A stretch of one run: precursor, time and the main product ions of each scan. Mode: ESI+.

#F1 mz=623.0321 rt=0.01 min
       m/e  Intensity
---------------------
  125.9617         34
  289.9290         54
  331.9424         79
  351.9514         80
  353.9446         42
  393.9622        159
  395.9584         35
  413.9687        102
  415.9662        117
  455.9817        150
  457.9778         36
  475.9883        167
  477.9846        284
  540.0027        790
  541.0068         80
  558.0146        250
  623.0317        999

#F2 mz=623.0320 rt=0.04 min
       m/e  Intensity
---------------------
  289.9286         49
  291.9250         42
  331.9422        119
  333.9383         41
  351.9495         88
  393.9616        210
  413.9688        126
  415.9655        132
  455.9818        184
  457.9789         48
  475.9892        211
  477.9837        365
  540.0031        890
  541.0052        103
  558.0138        288
  623.0311        999

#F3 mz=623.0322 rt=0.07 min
       m/e  Intensity
---------------------
  125.9619         37
  269.9217         44
  287.9356         39
  289.9286         56
  290.9140         50
  291.9242         44
  331.9427        108
  351.9507         84
  353.9464         39
  393.9631        175
  413.9697        132
  415.9654        148
  455.9829        189
  457.9768         48
  475.9884        190
  477.9846        320
  478.9791         40
  540.0034        909
  541.0072        119
  558.0142        295
  623.0320        999

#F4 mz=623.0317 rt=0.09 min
       m/e  Intensity
---------------------
  125.9625         38
  269.9210         44
  289.9277         54
  290.9113         47
  331.9421        115
  351.9486         77
  353.9460         40
  393.9619        190
  413.9697        135
  415.9669        130
  455.9820        164
  457.9767         62
  475.9898        185
  477.9853        339
  478.9825         45
  540.0034        924
  541.0070         91
  558.0144        279
  559.0192         39
  623.0317        999

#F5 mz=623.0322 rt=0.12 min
       m/e  Intensity
---------------------
  269.9211         38
  289.9296         64
  290.9137         38
  329.9471         39
  331.9426        112
  333.9372         39
  351.9504         79
  353.9448         52
  373.9545         38
  393.9624        190
  395.9588         49
  413.9705        108
  415.9644        128
  455.9812        175
  457.9819         46
  475.9891        187
  477.9839        371
  478.9843         43
  540.0042        933
  541.0070         97
  558.0157        289
  623.0322        999

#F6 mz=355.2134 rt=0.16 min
       m/e  Intensity
---------------------
  192.8879         39
  278.9597         37
  284.8910         42
  331.2012         34
  355.2134        999

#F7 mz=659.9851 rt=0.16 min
       m/e  Intensity
---------------------
  305.8922         48
  310.9017         55
  325.2022        145
  326.2102         85
  327.2131         65
  339.1792        281
  340.1846        168
  341.1970        999
  342.1978        167
  343.1758         67
  343.2146        353
  344.2079         81
  345.2315         51
  352.8773         44
  355.1782        139
  355.2136        457
  356.1843        163
  356.2174        136
  357.1937        139
  358.1866         47
  359.1984         57
  371.9493         45
  399.0165         46
  539.9954         52
  622.0314        106

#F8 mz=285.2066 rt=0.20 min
       m/e  Intensity
---------------------
   91.0192        191
  105.0380        320
  107.0530        374
  119.0552        300
  121.0705        180
  131.0559        246
  133.0728        226
  145.0724        296
  157.0761        314
  159.0907        237
  161.0713        287
  162.9723        212
  171.0910        270
  172.9552        280
  173.1065        180
  182.9390        865
  183.9412        312
  190.9669        717
  191.9688        241
  200.9522        504
  201.9536        272
  202.9500        314
  211.1259        184
  218.9637        999
  219.9646        452
  220.9624        370
  225.1458        189
  285.2091        186

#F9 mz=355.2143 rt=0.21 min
       m/e  Intensity
---------------------
  108.9298         36
  126.9422         36
  138.9438         48
  139.9459         37
  154.9406         95
  162.9689         63
  172.9542         52
  182.9395        409
  183.9411        139
  184.9367         73
  190.9665        112
  191.9669         47
  192.9646         47
  198.9196         60
  200.9520        366
  201.9533         97
  202.9511        103
  216.9301         42
  218.9639        999
  219.9648        166
  220.9629        205
  234.9429         89
  290.9382         37
  296.9291         74
  298.9281         38
  314.9395         67
  332.9545         86
  355.2120         46

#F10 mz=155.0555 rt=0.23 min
       m/e  Intensity
---------------------
   68.0109         35
   95.0265        211
  109.0441        999
  110.0515        634
  111.0573         77
  137.0424        107
  155.0555        450

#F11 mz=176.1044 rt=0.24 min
       m/e  Intensity
---------------------
   71.0111         93
   75.0062         68
   82.0301         24
   84.0444         63
   84.9922        792
   85.9956         55
   87.0319         20
   99.0121         30
  101.0279         23
  102.0213         58
  102.0567         32
  112.0811         40
  114.0606        268
  115.0629         24
  116.0767         49
  117.0234        223
  127.0351         25
  128.0773        179
  142.0600         85
  144.0755         38
  174.0885        999
  176.1042        688

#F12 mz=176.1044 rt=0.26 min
       m/e  Intensity
---------------------
   60.0415         25
   71.0106         72
   75.0065         63
   82.0292         32
   83.0377         21
   84.0455         37
   84.9923        679
   85.9962         37
   87.0321         21
   88.9878         24
   98.0628         33
  102.0236         33
  102.0582         28
  114.0597        254
  116.0746         24
  117.0242        150
  127.0327         77
  128.0778        133
  132.0522         21
  142.0585         70
  144.0739         27
  174.0887        999
  176.1044        762

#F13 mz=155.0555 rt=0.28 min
       m/e  Intensity
---------------------
   68.0107         33
   95.0263        201
  109.0439        999
  110.0515        621
  111.0575         70
  137.0428        112
  155.0556        442

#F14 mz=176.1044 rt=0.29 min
       m/e  Intensity
---------------------
   69.0059         52
   71.0112        134
   75.0070        126
   84.0086         39
   84.0441         63
   84.9927        619
   85.9966         43
   86.0272         41
   87.0093         80
   92.8652        110
   98.0628         56
  101.0259         62
  102.0221         51
  104.0194         58
  114.0599        312
  117.0249        323
  118.0355         82
  127.0331         42
  128.0786        163
  133.0239         61
  142.0578         45
  144.0751         47
  146.0294         40
  152.9870         63
  160.0522         51
  161.0223        220
  174.0888        999
  176.1046        667

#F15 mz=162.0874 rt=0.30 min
       m/e  Intensity
---------------------
   86.0273        108
   91.0189         67
  101.0270        476
  102.0297         74
  102.0586        325
  103.0077        134
  104.0169         51
  114.0602         57
  116.0778        242
  131.0577         54
  133.0251         71
  139.9313         55
  143.0463        129
  144.0547        291
  160.0717        134
  162.0881        999

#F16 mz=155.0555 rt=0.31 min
       m/e  Intensity
---------------------
   68.0109         32
   95.0260        197
  109.0440        999
  110.0517        658
  111.0579         85
  137.0430        142
  155.0554        455

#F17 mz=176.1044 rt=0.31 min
       m/e  Intensity
---------------------
   60.9889         57
   75.0073        161
   83.0137         53
   84.0454         91
   84.9931        326
   92.8657        106
  104.0280         65
  114.0582        202
  115.0230         75
  116.0746         54
  117.0252        247
  118.0346         67
  122.0585         56
  127.0296        101
  128.0777         87
  130.0360         88
  131.0406         53
  133.0246        117
  133.8977         68
  135.0657         57
  143.0461        248
  144.0525        491
  145.0565        115
  146.0311         74
  159.0626        139
  161.0229        155
  174.0881        999
  176.1040        388

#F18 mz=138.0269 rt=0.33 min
       m/e  Intensity
---------------------
   64.9995         37
   65.9965         14
   67.0021         17
   77.0011         15
   77.9972        131
   79.0047         72
   80.0123         26
   92.0145        473
   93.0218        186
   94.0310        550
   95.0351         32
   96.0103         74
  109.0067         12
  110.0283        157
  125.0182         26
  136.0108         51
  138.0270        999

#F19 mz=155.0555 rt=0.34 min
       m/e  Intensity
---------------------
   68.0107         46
   95.0266        217
  109.0439        999
  110.0519        643
  111.0571         71
  137.0422         91
  138.0447         22
  155.0554        526

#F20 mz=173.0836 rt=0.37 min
       m/e  Intensity
---------------------
   80.9082         30
   84.0448         34
   90.8677        283
   90.9430         56
   91.0194         30
   92.8669         37
  108.8834         42
  114.0617        152
  115.0224         56
  117.0260         46
  121.9892         95
  126.9672         46
  128.0175         43
  128.0777         94
  129.0309         38
  130.0375         89
  131.8993         41
  142.0527         49
  143.0486        123
  144.0181         31
  144.0531        999
  145.0571        102
  146.0703         42
  158.0569         91
  159.0595         32

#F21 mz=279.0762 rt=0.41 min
       m/e  Intensity
---------------------
   81.0084         24
   84.9237         26
   92.0145        323
   95.0280         30
  107.0266         38
  108.0121        527
  109.0155         34
  110.0284         24
  122.0407         68
  124.0567        999
  125.0415         23
  125.0609         52
  155.9851        476
  156.9888         25
  186.0107        392
  187.0132         29
  204.0230        591
  205.0260         54
  213.0933        201
  214.0956         37
  279.0747        181

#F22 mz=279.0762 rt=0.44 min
       m/e  Intensity
---------------------
   65.0000         22
   92.0149        298
   93.0197         37
   95.0262         49
  107.0277         22
  108.0124        634
  109.0155         36
  110.0280         32
  122.0410         81
  123.0478         36
  124.0569        999
  125.0427         24
  125.0598         59
  155.9855        481
  156.9881         22
  186.0106        346
  204.0229        454
  205.0251         36
  213.0928        207
  279.0759        114

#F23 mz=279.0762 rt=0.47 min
       m/e  Intensity
---------------------
   80.0127         27
   81.0089         27
   92.0150        347
   93.0202         55
   95.0259         72
  108.0122        572
  109.0151         30
  110.0281         34
  122.0409         89
  123.0495         24
  124.0572        999
  125.0575         43
  155.9854        374
  156.9877         24
  186.0103        291
  187.0125         25
  204.0223        470
  205.0290         23
  213.0932        216
  279.0755         86

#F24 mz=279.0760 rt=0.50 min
       m/e  Intensity
---------------------
   64.9986         38
   84.9245         39
   92.0147        224
   93.0188         32
   95.0258         61
   96.0371         31
  107.0271         33
  108.0121        634
  109.0146         31
  110.0271         44
  122.0432        100
  123.0492         62
  124.0569        999
  125.0612         84
  128.0318         30
  133.0695         33
  135.0532         37
  155.9845        413
  163.0494         46
  183.8878         32
  186.0101        346
  196.0658         30
  203.9166         33
  204.0231        500
  205.0237         33
  206.0155         40
  213.0932        222
  279.0769        104

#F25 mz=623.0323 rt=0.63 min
       m/e  Intensity
---------------------
  269.9203         44
  287.9342         41
  289.9286         52
  291.9262         38
  331.9434        106
  333.9377         51
  351.9487         79
  393.9628        210
  395.9597         40
  413.9698        149
  415.9658        129
  455.9816        195
  457.9786         67
  475.9891        203
  477.9845        353
  540.0028        897
  541.0062         87
  558.0151        289
  623.0324        999

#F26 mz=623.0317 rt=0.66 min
       m/e  Intensity
---------------------
  269.9209         38
  289.9297         49
  331.9421        102
  351.9491         76
  373.9565         42
  393.9628        203
  395.9582         39
  413.9690        128
  415.9644        106
  455.9827        168
  457.9789         52
  475.9888        196
  477.9842        311
  478.9803         37
  540.0031        855
  541.0049         99
  558.0154        288
  623.0318        999

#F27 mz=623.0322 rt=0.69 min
       m/e  Intensity
---------------------
  289.9296         64
  290.9134         39
  331.9428         93
  351.9496         74
  353.9456         37
  373.9557         44
  393.9629        190
  413.9690        120
  415.9639        139
  455.9825        182
  457.9762         55
  475.9880        181
  477.9847        347
  478.9855         36
  540.0037        940
  541.0068         95
  558.0150        286
  559.0183         35
  623.0320        999

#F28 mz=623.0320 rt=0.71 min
       m/e  Intensity
---------------------
  289.9282         52
  290.9138         36
  331.9435         78
  351.9495         56
  373.9539         37
  393.9628        145
  413.9696         94
  415.9647        101
  455.9821        154
  457.9790         58
  475.9900        155
  477.9850        309
  478.9818         37
  540.0038        833
  541.0060        102
  558.0145        255
  623.0327        999

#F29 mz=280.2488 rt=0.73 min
       m/e  Intensity
---------------------
   71.0111         33
   81.0330         40
   91.0188         36
   93.0334         46
   95.0505         92
   96.0513         33
  105.0381         87
  107.0532         86
  109.0694        102
  113.0641         53
  117.0388         42
  121.0719         43
  123.0846         35
  130.9754         42
  133.0729         97
  135.0871         67
  137.1088         38
  147.0893        105
  155.0605         47
  161.1067        153
  175.1250         33
  177.1434         35
  194.9948         33
  196.9799         34
  197.1117         36
  280.2474        999

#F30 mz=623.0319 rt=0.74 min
       m/e  Intensity
---------------------
  269.9193         39
  287.9335         40
  289.9297         56
  290.9154         46
  329.9459         39
  331.9419        103
  351.9503         65
  353.9443         42
  393.9623        182
  395.9573         44
  413.9689        127
  415.9639        105
  455.9824        161
  457.9781         53
  475.9897        160
  477.9857        293
  540.0035        858
  541.0057         96
  558.0142        266
  623.0314        999

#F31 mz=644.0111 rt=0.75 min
       m/e  Intensity
---------------------
  166.0196         54
  323.1846         62
  325.2010        999
  326.2090        106
  327.1780         83
  327.2170        559
  328.2205        132
  329.1164         74
  329.2298         79
  339.1800        243
  340.1869        133
  341.2015        252
  342.1979        123
  387.1726         69
  602.0242        125
  622.0245        114
  644.0117        405

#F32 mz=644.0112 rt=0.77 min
       m/e  Intensity
---------------------
  132.0741         57
  325.2015        999
  326.2066        257
  327.1157         59
  327.2176        894
  328.2301        184
  329.1937         63
  339.1845        333
  341.1985        400
  342.2003        122
  343.2143        124
  359.1777         69
  360.1768         59
  486.8572         60
  528.3781         52
  540.0076         58
  602.0298        231
  644.0088        371

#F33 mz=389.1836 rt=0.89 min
       m/e  Intensity
---------------------
   84.9237        112
  105.0377         66
  133.0732         66
  145.0751        114
  147.0867         68
  157.0785         75
  161.0382         57
  173.0366         62
  187.0477         55
  188.8942         62
  217.0660         55
  250.9212         87
  301.1439         68
  313.1234         55
  315.1487         60
  331.1393        187
  331.1815         64
  333.1525         54
  341.1652        271
  343.1786         77
  354.1313         57
  357.1865         58
  359.1803        187
  361.1867         71
  371.1818        102
  373.1953         55
  387.1741        301
  389.1862        999

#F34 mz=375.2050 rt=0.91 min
       m/e  Intensity
---------------------
  119.0567         32
  131.0580         40
  135.0558         52
  149.0682         37
  155.0546         41
  159.0914         46
  169.0767         43
  171.0927         49
  177.0687         68
  180.0942         35
  184.1095         32
  187.0886         48
  188.8946         33
  209.0709         32
  213.1098         40
  215.1214         37
  241.1450         33
  276.8730         32
  317.1600         34
  321.1725         32
  332.2083         38
  339.1815        355
  340.1837        187
  342.1728         36
  357.1969        190
  358.1928         60
  373.1891        337
  375.2060        999

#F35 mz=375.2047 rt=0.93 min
       m/e  Intensity
---------------------
   79.0160         35
  109.0687         51
  119.0540         43
  130.9722         46
  134.0753         45
  143.0587         34
  145.0733         41
  151.0479         44
  159.0524         35
  175.0897         60
  177.0656         48
  185.0749         35
  185.1081         51
  189.0990         34
  209.1195         60
  217.0980         35
  224.9634         34
  242.9472         49
  313.1800         45
  339.1815        346
  340.1923         34
  343.1387         46
  347.1832         41
  355.1803         44
  357.1946        272
  358.1868         35
  373.1887        268
  375.2045        999

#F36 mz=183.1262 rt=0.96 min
       m/e  Intensity
---------------------
   72.0428        999
   84.9257         97
   97.9345        272
  113.9315        128
  116.9393         48
  140.9295         49
  169.8693         45
  176.9565         62

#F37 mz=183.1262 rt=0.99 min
       m/e  Intensity
---------------------
   72.0429        999
   72.8977         38
   73.0465         84
   84.9234         33
   88.8999         31
   97.9363        212
   99.0681         38
  102.0594         28
  113.9321        138
  116.9401         30
  118.9117         51
  119.0546         40
  130.9349         73
  131.9451         53
  141.9275         38
  148.9530         27
  157.9453         27
  164.9970         29
  174.9592         35
  176.9545         54

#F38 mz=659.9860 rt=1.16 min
       m/e  Intensity
---------------------
  109.0344         58
  327.2167        231
  339.1823        299
  340.1834        184
  341.1974        999
  342.2013        335
  343.1720         76
  343.2124        235
  344.1800         56
  344.2207        151
  345.2303        147
  355.1812        202
  355.2151        313
  356.1821         65
  357.1566         56
  357.1930        248
  358.1881         58
  359.1794         97
  359.2074        120
  361.2233         62
  398.1987         54
  495.0244         73
  579.4542         54

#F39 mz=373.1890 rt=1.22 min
       m/e  Intensity
---------------------
   58.9222         37
   84.9082         30
  100.9377         33
  116.9682         39
  135.0863         36
  159.0938         31
  189.0809         33
  189.1050         38
  191.0841         56
  223.0878         39
  244.9079         36
  245.0966         31
  247.9158         87
  265.9247         43
  282.0181         49
  289.9234         38
  315.1402         39
  325.1639         44
  339.1826        123
  355.1804        133
  357.1936        135
  371.1732        177
  371.2009         99
  373.1892        999

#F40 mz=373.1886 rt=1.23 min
       m/e  Intensity
---------------------
  131.0580         59
  133.0738         80
  136.9619         56
  147.0907         51
  154.9746         53
  157.0743         57
  162.8961         73
  229.8998         75
  243.9216         51
  247.9154        133
  250.9182         54
  276.9635         71
  291.9231         97
  297.9733         56
  307.9781         54
  313.9273         53
  315.1460         65
  339.1814        292
  355.1755         81
  355.9427        122
  357.1952        120
  371.1760        182
  373.1890        999

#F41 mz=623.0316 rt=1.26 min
       m/e  Intensity
---------------------
  269.9214         37
  287.9343         43
  289.9296         71
  290.9144         40
  331.9431        115
  333.9390         40
  351.9500         67
  373.9528         44
  393.9630        202
  395.9583         47
  413.9688        132
  415.9648        118
  455.9817        162
  457.9751         55
  475.9893        165
  477.9850        339
  478.9836         37
  540.0033        922
  541.0068         97
  558.0148        287
  559.0181         36
  623.0320        999

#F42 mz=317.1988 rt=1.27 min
       m/e  Intensity
---------------------
   91.0182        239
   93.0354        819
  105.0375        999
  107.0540        585
  119.0547        693
  121.0711        424
  131.0559        406
  133.0713        697
  135.0889        250
  143.0569        331
  145.0739        510
  147.0897        271
  149.0684        342
  155.0599        259
  157.0753        568
  159.0571        269
  159.0906        404
  161.0704        538
  161.1058        336
  165.0672        233
  171.0929        366
  173.1070        392
  175.0877        267
  177.0673        390
  183.0946        496
  197.1105        377
  215.1230        247
  253.1794        251

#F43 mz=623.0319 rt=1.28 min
       m/e  Intensity
---------------------
  269.9204         39
  289.9286         63
  331.9414        102
  351.9491         71
  353.9446         35
  373.9559         41
  393.9622        175
  413.9707        120
  415.9640        116
  455.9813        159
  457.9801         44
  475.9885        184
  477.9848        314
  478.9827         46
  540.0034        891
  541.0068        103
  558.0153        285
  623.0315        999

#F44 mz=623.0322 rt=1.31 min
       m/e  Intensity
---------------------
  289.9302         62
  290.9142         37
  291.9246         35
  331.9424         85
  351.9496         69
  393.9621        176
  413.9690        104
  415.9642        122
  455.9826        161
  457.9782         49
  475.9893        191
  477.9846        326
  478.9813         36
  540.0040        832
  541.0070         89
  558.0148        259
  623.0323        999

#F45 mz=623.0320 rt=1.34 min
       m/e  Intensity
---------------------
  125.9616         37
  269.9213         38
  287.9315         41
  289.9292         73
  290.9134         49
  291.9240         40
  331.9410        100
  333.9397         36
  351.9497         71
  373.9537         38
  393.9622        179
  413.9680        124
  415.9638        120
  455.9822        172
  457.9773         49
  475.9882        207
  477.9850        343
  478.9846         41
  540.0034        854
  541.0054         95
  558.0154        302
  623.0312        999

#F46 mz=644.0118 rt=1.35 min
       m/e  Intensity
---------------------
  220.9115         51
  272.0637         60
  323.1868         63
  325.2014        999
  326.2071         93
  327.1751         68
  327.2171        707
  328.2202        165
  331.1715         50
  339.1779        238
  340.1817         72
  341.1967        364
  342.1974         78
  343.1708         63
  343.2099        110
  557.9389         49
  602.0216        229
  622.0424         48
  644.0109        395

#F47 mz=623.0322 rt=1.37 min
       m/e  Intensity
---------------------
  289.9290         54
  291.9234         36
  329.9464         37
  331.9411         95
  351.9486         70
  353.9463         44
  393.9629        161
  413.9695        121
  415.9665        114
  455.9811        154
  457.9775         44
  475.9886        154
  477.9854        298
  540.0040        847
  541.0063         87
  558.0148        244
  623.0318        999

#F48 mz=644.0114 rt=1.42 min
       m/e  Intensity
---------------------
  313.1996         49
  320.1899         49
  323.1862         82
  325.1693         55
  325.2030        999
  326.2059        208
  327.2175        516
  328.2209        188
  329.1388         52
  329.2328         62
  339.1830        274
  340.1912         61
  341.1989        343
  342.2013        125
  343.2142        189
  345.2268         72
  387.1821         69
  428.8620         51
  601.9680         56
  602.0227        150
  644.0032        526

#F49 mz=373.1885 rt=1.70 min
       m/e  Intensity
---------------------
  100.9389         41
  119.0579         71
  120.9459         33
  130.9735         61
  141.0415         34
  158.9865         40
  159.0914         36
  189.0802         45
  243.9197         41
  247.9111         56
  270.9608         39
  283.1535         40
  288.9176         49
  291.9276         34
  293.0893         38
  331.9417         94
  344.1984         37
  353.9475         96
  355.9517         42
  371.1719        125
  371.2054         84
  373.1883        999

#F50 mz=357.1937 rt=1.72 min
       m/e  Intensity
---------------------
  133.0720         74
  147.0176         49
  155.0620         78
  159.0085         41
  162.8952         42
  167.0599         47
  188.0979         44
  196.0977         44
  339.1781        205
  355.1785        143
  355.2127        395
  357.1934        999

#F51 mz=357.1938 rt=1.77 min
       m/e  Intensity
---------------------
  105.0349         68
  119.0562         80
  135.0521         64
  143.0555         81
  146.0773         63
  147.0882         62
  148.9872         69
  163.0508         55
  169.0765         68
  188.8955         68
  214.9314         63
  299.1934         69
  315.1916         57
  355.1772        440
  355.2136        430
  357.1924        999

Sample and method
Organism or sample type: Sarcophyton glaucum
MS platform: maXis
Extract: dichloromethane-methanol (1:1)
Setting: Turtle Cove
Method: C18 reverse phase, ESI positive, maXis
Material: soft coral crude extract
Strain: S. glaucum clade F
Latitude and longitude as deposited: 7.08 N, 134.26 E
Title: Sarcophyton coral samples from Palau
Accession: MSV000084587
